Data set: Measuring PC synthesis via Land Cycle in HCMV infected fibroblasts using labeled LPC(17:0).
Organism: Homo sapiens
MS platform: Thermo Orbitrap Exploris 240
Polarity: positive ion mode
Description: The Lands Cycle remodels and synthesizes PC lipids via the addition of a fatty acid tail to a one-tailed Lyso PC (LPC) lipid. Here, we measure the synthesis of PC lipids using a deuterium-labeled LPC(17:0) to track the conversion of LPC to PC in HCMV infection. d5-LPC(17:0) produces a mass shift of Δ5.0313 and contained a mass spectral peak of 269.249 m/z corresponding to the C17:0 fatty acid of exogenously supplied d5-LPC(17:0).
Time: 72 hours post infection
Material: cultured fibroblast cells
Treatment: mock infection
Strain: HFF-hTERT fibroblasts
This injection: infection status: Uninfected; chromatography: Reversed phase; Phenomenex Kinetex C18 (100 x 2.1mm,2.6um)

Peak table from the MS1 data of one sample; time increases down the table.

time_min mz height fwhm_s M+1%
13.21 978.942 6.6e4 6 99
13.21 843.778 6.2e4 4 68
13.21 975.913 5.3e4 11 -
13.21 919.810 4.1e4 6 61
13.25 765.616 7.8e4 4 -
13.25 760.585 7.6e4 6 -
13.26 1374.181 8.9e4 21 -
13.26 1044.981 5.8e4 8 -
13.26 964.838 5.8e4 8 -
13.26 963.835 5.2e4 9 -
13.28 958.879 2.8e5 11 -
13.28 1042.974 1.5e5 8 -
13.28 948.932 1.3e5 5 63
13.28 920.864 9.5e4 6 56
13.28 1004.958 5.9e4 6 79
13.28 869.793 5.7e4 6 -
13.29 1373.177 1.0e5 19 -
13.29 864.838 9.5e4 6 65
13.29 1056.296 7.4e4 6 86
13.29 1457.272 5.6e4 15 75
13.31 808.790 8.0e4 5 63
13.31 729.652 7.4e4 5 46
13.32 724.697 8.2e4 4 43
13.32 546.360 5.0e4 64 -
13.33 1069.993 5.5e4 12 -
13.35 946.880 1.2e5 10 75
13.35 1030.973 7.0e4 6 85
13.36 902.854 5.7e4 10 62
13.36 890.854 4.6e4 9 66
13.37 974.948 6.5e4 5 45
13.40 750.713 4.5e4 5 -
13.41 913.819 2.7e5 6 62
13.41 936.932 5.7e4 5 88
13.41 852.838 5.5e4 5 63
13.42 978.942 2.3e5 5 66
13.42 973.899 1.4e5 8 45
13.42 1375.189 1.0e5 16 71
13.42 1068.989 5.0e4 13 -
13.42 977.851 4.8e4 6 -
13.42 977.927 4.7e4 9 -
13.44 972.895 1.3e5 9 -
13.44 950.911 1.1e5 6 90
13.44 1056.989 1.0e5 6 87
13.44 1459.284 6.5e4 4 65
13.48 1018.974 7.2e4 7 85
13.48 1094.305 5.1e4 3 -
13.49 1091.808 5.1e4 4 152
13.50 934.880 1.5e5 9 71
13.50 963.950 4.6e4 6 -
13.51 504.313 4.6e4 109 -
13.53 781.683 3.9e4 5 -
13.54 1044.989 1.3e5 8 79
13.54 776.728 5.9e4 5 67
13.54 836.238 4.1e4 25 -
13.55 961.899 1.8e5 9 -
13.55 860.822 5.5e4 5 -
13.57 965.851 4.5e4 9 -
13.60 1071.005 1.1e5 7 91
13.60 1401.208 8.0e4 18 -
13.61 1130.815 5.4e4 5 81
13.61 1128.815 4.3e4 4 -
13.65 1129.315 8.2e4 5 92
13.68 1402.213 7.5e4 18 86
13.68 1032.988 4.3e4 6 53
13.70 765.617 8.7e4 4 -
13.70 760.585 4.5e4 13 -
13.71 974.910 7.4e4 6 83
13.71 1404.226 5.0e4 18 -
13.73 1059.006 5.5e4 6 71
13.74 369.352 9.2e4 6 36
13.75 752.728 1.6e5 4 65
13.75 757.683 1.6e5 5 55
13.76 836.822 1.7e5 6 62
13.80 1000.926 5.7e4 7 80
13.80 778.744 4.0e4 6 67
13.81 936.894 5.3e4 11 63
13.81 862.837 4.9e4 5 54
13.81 1085.021 4.7e4 8 85
13.84 536.337 4.1e4 82 -
13.84 1048.010 4.0e4 6 -
13.88 963.914 7.3e4 11 -
13.88 1047.004 4.9e4 7 -
13.89 492.428 4.2e4 3 -
13.92 1202.835 4.9e4 4 132
13.94 988.925 1.5e5 10 70
13.94 1073.020 8.7e4 6 101
13.94 771.699 4.0e4 4 65
13.97 1014.941 5.4e4 6 76
13.99 1429.241 6.9e4 10 89
14.05 1240.344 7.9e4 4 105
14.15 369.352 6.5e4 6 -
14.16 780.759 1.2e5 5 59
14.16 785.715 9.6e4 5 56
14.18 864.853 1.0e5 5 85
14.28 1457.271 5.0e4 3 -
14.32 1313.864 4.5e4 3 99
14.33 1458.276 5.6e4 3 -
14.38 1459.285 4.5e4 16 -
14.44 1351.872 5.7e4 4 96
14.44 768.708 4.3e4 61 -
14.52 1281.052 4.9e4 4 81
14.52 492.428 4.6e4 5 -
14.57 1387.882 3.9e4 4 112
14.65 1425.392 4.2e4 5 122
14.69 565.435 4.2e4 156 -
14.75 1464.400 4.3e4 6 126
14.76 1263.188 4.4e4 4 80
14.77 517.447 8.4e4 367 -
14.77 1462.400 4.0e4 4 133
14.79 1463.901 5.3e4 5 102
14.92 756.699 4.9e4 20 -
15.15 660.614 5.0e4 166 -
15.21 1331.249 9.0e4 4 87
15.27 675.508 3.9e4 13 -
15.33 968.863 4.8e4 21 -
15.33 766.581 4.6e4 17 -
15.33 1685.458 4.0e4 3 103
15.34 989.928 4.4e4 4 42
15.46 1760.478 3.9e4 4 -
15.59 282.279 4.2e4 209 -
15.59 1400.317 4.1e4 4 -
15.63 559.494 5.8e4 12 -
15.68 601.487 3.9e4 62 -
15.85 497.382 9.9e4 231 -
15.99 430.914 5.3e4 6 -
16.03 648.526 5.9e4 178 -
16.09 630.479 1.0e5 352 -
16.19 353.266 4.8e4 24 -
16.19 757.356 4.5e4 101 -
16.21 907.260 5.6e4 64 -
16.38 564.432 1.5e5 545 -
16.51 532.448 4.6e4 56 -
16.57 676.557 3.9e4 78 -
16.61 613.515 4.3e4 149 -
16.61 663.612 4.0e4 8 -
16.62 339.154 4.2e4 168 -
16.63 968.863 4.1e4 32 -
16.70 503.108 4.0e4 100 -
16.73 454.228 5.7e4 63 -
16.74 465.377 4.1e4 131 -
16.75 665.570 5.1e4 45 -
16.86 413.193 5.6e4 6 -
16.88 223.064 4.9e4 15 -
16.90 616.463 1.3e5 438 -
16.93 472.217 6.2e4 305 -
16.99 678.364 5.0e4 102 -
17.02 231.006 4.5e4 29 -
17.03 763.729 4.1e4 60 -
17.06 483.272 3.1e5 524 -
17.08 499.183 4.8e4 84 -
17.10 363.157 1.2e5 509 -
17.10 684.322 5.6e4 55 -
17.11 665.308 6.6e4 31 -
17.11 466.145 4.0e4 12 -
17.14 441.189 5.6e4 163 -
17.15 629.555 1.5e5 359 -
17.15 768.708 5.2e4 16 -
17.19 610.410 1.2e5 214 -
17.19 544.457 4.8e4 10 -
17.19 565.435 4.4e4 30 -
17.19 493.258 4.3e4 55 -
17.19 773.275 3.9e4 42 -
17.19 849.774 3.9e4 106 -
17.24 550.352 2.0e5 181 -
17.24 471.214 1.8e5 503 -
17.24 442.295 1.3e5 412 -
17.24 601.523 1.2e5 171 -
17.24 410.348 7.4e4 32 -
17.24 472.436 4.0e4 14 -
17.25 644.573 1.6e5 197 -
17.25 464.373 1.1e5 246 -
17.25 572.488 1.1e5 351 -
17.25 740.676 7.4e4 13 -
17.25 658.410 6.0e4 26 -
17.25 445.269 4.6e4 10 -
17.25 707.356 4.6e4 11 -
17.25 439.462 4.5e4 32 -
17.25 491.231 4.2e4 79 -
17.25 811.758 4.1e4 42 -
17.25 895.758 4.1e4 77 -
17.26 516.332 8.2e4 357 -
17.26 726.369 5.8e4 25 -
17.27 683.319 1.2e5 340 -
17.28 398.363 2.2e5 514 -
17.28 587.456 4.4e4 18 -
17.28 726.436 4.0e4 42 -
17.29 532.275 4.4e4 32 -
17.30 579.272 4.3e4 16 -
17.33 596.358 5.0e4 76 -
17.34 469.220 1.7e5 439 -
17.34 380.352 5.5e4 38 -
17.36 630.557 4.8e4 30 -
17.43 418.259 4.6e5 693 -
17.43 453.225 1.7e5 465 -
17.43 424.217 1.4e5 424 -
17.43 428.176 9.4e4 359 -
17.43 443.299 5.6e4 20 -
17.44 437.273 2.0e5 536 -
17.44 443.231 5.5e4 173 -
17.44 408.238 4.0e4 38 -
17.46 382.171 1.6e5 415 -
17.47 490.316 5.7e4 96 -
17.48 401.184 8.2e4 343 -
17.49 442.228 3.0e5 446 -
17.50 627.234 4.1e4 30 -
17.52 506.311 7.7e4 153 -
17.52 394.178 4.3e4 96 -
17.54 712.645 1.1e5 112 -
17.55 409.162 1.7e5 458 -
17.55 526.431 4.9e4 54 -
17.58 449.273 4.0e4 82 -
17.60 490.228 2.0e5 437 -
17.60 440.358 9.3e4 351 23
17.60 210.121 7.3e4 84 -
17.60 527.320 6.9e4 153 -
17.61 377.196 9.3e4 392 -
17.65 725.366 9.7e4 220 -
17.66 427.173 3.4e5 423 -
17.66 959.882 1.1e5 17 -
17.66 485.159 4.0e4 122 -
17.68 419.262 1.2e5 551 -
17.68 396.229 4.8e4 16 -
17.71 467.165 1.1e5 434 -
17.72 773.366 3.9e4 50 -
17.73 517.220 7.6e4 136 29
17.73 565.435 4.0e4 72 -
17.74 526.202 6.6e4 91 -
17.75 465.268 4.9e4 49 -
17.76 543.430 4.9e4 16 -
17.77 422.217 1.8e5 512 -
17.77 558.422 7.2e4 247 -
17.78 586.453 1.2e5 347 -
17.78 602.447 6.9e4 296 -
17.78 399.366 6.5e4 323 -
17.78 660.353 5.5e4 21 -
17.79 548.358 9.7e4 278 -
17.79 563.413 7.1e4 20 -
17.79 968.863 4.7e4 29 -
17.79 570.457 4.4e4 42 -
17.79 482.405 4.4e4 14 -
17.81 514.395 8.1e4 55 -
17.81 642.343 5.4e4 42 45
17.81 645.577 4.2e4 11 -
17.82 457.136 1.0e5 146 -
17.84 404.207 2.7e5 676 -
17.84 576.417 4.5e4 83 -
17.88 684.614 1.9e5 379 -
17.88 506.348 8.2e4 327 -
17.88 702.400 4.6e4 43 -
17.89 464.264 1.3e5 533 -
17.89 419.243 1.3e5 402 -
17.90 485.273 1.5e5 523 -
17.95 209.117 4.4e5 570 -
17.95 450.358 2.3e5 529 -
17.95 531.272 1.2e5 376 -
17.95 417.144 7.5e4 248 -
17.95 574.316 5.3e4 130 -
17.95 295.190 4.7e4 186 -
17.95 464.301 4.0e4 20 -
17.96 572.437 1.4e5 437 -
17.96 484.155 1.3e5 173 -
17.96 542.426 1.3e5 401 -
17.96 274.274 1.0e5 360 -
17.96 810.755 7.9e4 46 -
17.96 341.269 7.4e4 141 -
17.96 662.608 6.6e4 135 -
17.96 728.667 6.0e4 15 -
17.96 972.894 4.7e4 9 -
17.96 701.254 4.6e4 61 -
17.96 804.505 4.3e4 31 -
17.96 942.848 3.9e4 16 58
17.97 656.582 3.2e5 358 -
17.97 700.635 9.5e4 175 -
17.98 393.291 9.0e4 461 -
17.98 685.616 8.9e4 107 -
17.98 713.648 5.9e4 115 -
17.98 720.411 4.9e4 29 -
17.98 455.168 4.6e4 108 -
18.00 836.238 4.0e4 27 -
18.03 484.269 4.6e5 632 -
18.03 520.363 4.4e5 449 36
18.04 412.189 5.3e4 124 -
18.05 573.492 5.4e4 4 -
18.06 569.367 1.7e5 348 -
18.10 568.363 3.9e5 412 -
18.10 479.320 1.6e5 452 -
18.10 611.414 5.9e4 46 -
18.10 570.370 5.5e4 6 -
18.10 430.259 4.9e4 16 -
18.11 460.306 2.3e5 436 -
18.12 551.356 7.0e4 106 -
18.14 225.196 7.8e4 186 -
18.18 526.316 1.6e5 459 -
18.19 554.348 7.5e4 234 -
18.20 377.215 2.0e5 574 -
18.21 658.589 3.9e4 45 -
18.23 395.226 2.7e5 512 -
18.26 467.262 7.4e4 180 -
18.31 349.295 5.0e4 135 -
18.47 528.411 1.5e5 460 -
18.76 448.269 1.2e5 350 -
18.77 600.520 2.5e5 406 -
18.77 488.301 1.1e5 348 -
18.78 399.338 4.2e4 166 -
18.80 517.142 4.0e4 51 -
18.89 751.562 5.4e4 12 -
18.89 946.878 4.1e4 16 -
18.90 312.326 4.4e4 103 -
18.91 279.093 4.1e4 53 -
18.98 214.217 7.1e4 13 -
19.12 454.374 9.3e4 292 -
19.12 381.298 6.7e4 219 -
19.12 631.482 4.3e4 43 -
19.20 503.356 1.4e5 258 -
19.21 423.214 4.3e5 568 -
19.21 488.337 7.6e4 11 -
19.21 212.201 7.1e4 375 -
19.21 537.535 4.8e4 44 -
19.28 671.128 3.9e4 28 -
19.40 390.228 4.1e4 129 -
19.43 762.458 4.2e4 23 -
19.49 463.280 4.1e4 83 -
19.50 661.493 4.3e4 88 -
19.52 703.585 4.7e4 64 37
19.57 617.466 4.8e4 26 -
19.62 426.343 4.6e4 43 -
19.62 970.879 4.0e4 59 -
19.62 585.483 3.9e4 54 -
19.65 908.259 4.7e4 67 -
19.66 945.867 4.5e4 7 -
19.66 902.729 4.0e4 76 -
19.67 978.848 5.3e4 7 -
19.69 484.384 1.2e5 525 -
19.69 358.368 9.4e4 320 -
19.69 499.404 4.6e4 21 -
19.69 549.362 4.4e4 42 -
19.69 396.347 4.1e4 37 -
19.82 522.370 4.3e4 57 -
19.83 420.345 5.5e4 59 -
19.87 285.154 4.9e4 38 -
19.90 470.223 5.5e4 87 -
19.92 200.201 4.2e4 78 -
20.02 405.210 8.3e4 42 -
20.06 431.243 6.0e4 43 -
20.20 306.277 8.8e4 209 -
20.27 763.729 4.3e4 86 -
20.28 357.318 7.2e4 112 -
20.33 520.436 1.9e5 442 44
20.33 506.420 5.9e4 14 -
20.33 438.379 3.9e4 3 -
20.34 502.353 3.5e5 419 -
20.34 466.259 1.8e5 690 -
20.34 494.411 1.6e5 97 -
20.34 451.361 9.3e4 17 -
20.34 461.309 8.4e4 83 -
20.34 548.394 5.3e4 5 -
20.34 485.388 4.2e4 23 -
20.36 415.212 5.3e4 8 -
20.42 335.279 6.3e4 109 -
20.54 302.305 4.5e4 14 -
20.56 366.321 4.0e4 41 -
20.60 396.332 7.4e4 83 -
20.61 438.276 4.0e4 32 -
20.69 585.483 4.8e4 23 -
20.77 372.347 4.0e4 88 -
20.78 209.201 7.1e4 184 -
20.80 507.365 6.5e4 84 -
20.81 251.164 1.0e5 511 -
20.86 489.303 4.0e4 13 -
20.87 474.071 1.1e5 212 -
20.94 228.232 5.8e4 32 -
20.99 449.155 4.5e4 25 -
21.17 676.557 4.2e4 36 -
21.18 414.270 1.9e5 584 -
21.18 946.879 5.4e4 4 -
21.18 631.482 4.8e4 46 -
21.18 576.418 4.7e4 56 -
21.18 756.699 4.2e4 86 -
21.18 968.863 4.1e4 6 -
21.24 492.332 4.1e4 45 -
21.40 989.928 4.1e4 9 -
21.42 635.465 4.0e4 13 -
21.45 559.493 4.6e4 49 -
21.46 535.397 2.6e5 576 37
21.54 628.551 3.6e5 421 -
21.54 657.586 1.4e5 358 -
21.54 750.559 8.0e4 16 -
21.54 962.907 7.1e4 17 -
21.54 573.440 5.5e4 21 -
21.54 585.484 4.9e4 4 -
21.54 970.880 4.8e4 3 -
21.54 420.246 4.1e4 11 -
21.54 906.761 4.1e4 48 -
21.54 972.894 4.1e4 44 -
21.54 935.883 4.0e4 30 -
21.56 435.322 6.2e4 8 -
21.56 472.436 4.5e4 20 -
21.61 509.212 5.1e4 24 -
21.64 286.301 4.3e4 69 -
21.65 562.410 2.1e5 349 -
